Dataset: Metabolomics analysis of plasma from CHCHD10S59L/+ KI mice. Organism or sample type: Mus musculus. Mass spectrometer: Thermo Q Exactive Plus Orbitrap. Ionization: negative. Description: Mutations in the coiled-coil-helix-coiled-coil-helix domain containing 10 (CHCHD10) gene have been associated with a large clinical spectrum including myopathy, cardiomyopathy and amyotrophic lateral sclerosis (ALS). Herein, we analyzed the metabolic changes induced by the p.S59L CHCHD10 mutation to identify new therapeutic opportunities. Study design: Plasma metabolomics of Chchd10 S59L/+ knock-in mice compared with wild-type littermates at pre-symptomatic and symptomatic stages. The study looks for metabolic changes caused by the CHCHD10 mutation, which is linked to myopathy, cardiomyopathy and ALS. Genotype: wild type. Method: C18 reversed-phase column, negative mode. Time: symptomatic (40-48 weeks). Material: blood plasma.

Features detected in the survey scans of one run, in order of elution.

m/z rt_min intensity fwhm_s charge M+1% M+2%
331.014 0.86 8.9e5 2 - - -
346.988 0.86 8.2e5 2 - - -
309.032 0.86 7.6e5 2 - - -
307.085 0.86 7.0e5 2 - - -
169.985 0.86 6.2e5 2 - - -
255.072 0.86 4.7e5 2 - - -
357.933 0.86 4.5e5 1 - - -
267.073 0.86 3.9e5 2 - - -
279.027 0.86 3.6e5 2 - - -
362.962 0.86 3.1e5 1 - - -
125.006 0.86 3.1e5 4 - - -
186.938 0.86 3.0e5 2 - - -
173.093 0.86 3.0e5 3 - - -
418.038 0.86 2.8e5 3 - - -
484.965 0.86 2.7e5 1 - - -
740.249 0.86 2.6e5 2 - - -
265.021 0.86 2.3e5 2 - - -
186.113 0.86 2.0e5 9 - - -
185.093 0.86 1.8e5 2 - - -
277.973 0.86 1.1e6 3 - - -
317.980 0.86 9.9e5 2 - - -
189.087 0.86 9.3e5 2 - - -
271.068 0.86 8.6e5 1 - - -
295.953 0.86 8.3e5 2 - - -
311.928 0.86 6.4e5 2 - - -
114.030 0.86 6.1e5 2 - - -
422.061 0.86 5.0e5 2 - - -
341.959 0.86 4.5e5 2 - - -
136.006 0.86 4.5e5 3 - - -
363.941 0.86 4.1e5 2 - - -
139.984 0.86 3.8e5 3 - - -
379.915 0.86 3.3e5 2 - - -
187.108 0.86 2.8e5 1 - - -
140.980 0.86 2.5e5 2 - - -
133.025 0.86 2.4e5 2 - - -
239.077 0.86 2.0e5 3 - - -
133.050 0.86 1.5e5 5 - - -
286.061 0.87 8.9e5 3 - - -
338.129 0.87 7.8e5 3 - - -
287.050 0.87 7.8e5 2 - - -
91.002 0.87 7.7e5 2 - - -
188.104 0.87 7.0e5 1 - - -
280.104 0.87 5.1e5 2 - - -
248.919 0.87 4.9e5 2 - - -
387.115 0.87 4.7e5 3 - - -
323.979 0.87 4.3e5 3 - - -
285.096 0.87 4.2e5 2 - - -
531.991 0.87 3.7e5 1 - - -
185.056 0.87 3.5e5 3 - - -
547.169 0.87 3.0e5 2 - - -
454.035 0.87 3.0e5 1 - - -
344.984 0.87 2.9e5 2 - - -
114.019 0.87 2.9e5 2 - - -
470.009 0.87 2.8e5 1 - - -
296.992 0.87 2.8e5 2 - - -
353.157 0.87 2.8e5 2 - - -
133.013 0.87 2.6e5 4 - - -
203.017 0.87 2.3e5 2 - - -
242.052 0.87 2.3e5 2 - - -
341.109 0.87 1.9e5 1 - - -
250.093 0.87 1.8e5 3 - - -
360.958 0.87 1.8e5 2 - - -
300.890 0.87 1.1e6 1 - - -
196.072 0.87 9.7e5 1 - - -
68.994 0.87 9.0e5 3 - - -
255.014 0.87 7.8e5 2 - - -
163.017 0.87 6.5e5 2 - - -
267.963 0.87 6.5e5 2 - - -
345.021 0.87 6.4e5 2 - - -
449.904 0.87 5.9e5 1 - - -
282.919 0.87 5.8e5 2 - - -
243.966 0.87 5.7e5 3 - - -
132.922 0.87 5.2e5 2 - - -
306.898 0.87 5.0e5 1 - - -
266.906 0.87 4.8e5 1 - - -
393.930 0.87 4.7e5 2 - - -
409.904 0.87 4.4e5 2 - - -
368.878 0.87 4.3e5 1 - - -
308.099 0.87 4.3e5 3 - - -
61.987 0.87 4.3e5 1 - - -
175.024 0.87 4.2e5 3 - - -
404.875 0.87 4.0e5 1 - - -
358.870 0.87 3.7e5 1 - - -
162.040 0.87 3.2e5 1 - - -
312.995 0.87 2.8e5 3 - - -
474.032 0.87 2.7e5 2 - - -
89.034 0.87 2.4e5 2 - - -
148.024 0.87 2.4e5 3 - - -
102.055 0.87 2.2e5 5 - - -
133.026 0.87 2.2e5 2 - - -
141.066 0.87 1.8e5 2 - - -
360.995 0.87 1.8e5 2 - - -
369.981 0.87 1.6e5 1 - - -
118.926 0.88 1.1e6 2 - - -
98.973 0.88 9.9e5 2 - - -
380.896 0.88 7.8e5 1 - - -
163.024 0.88 7.7e5 2 - - -
103.002 0.88 5.8e5 2 - - -
439.087 0.88 5.7e5 1 - - -
387.923 0.88 5.4e5 2 - - -
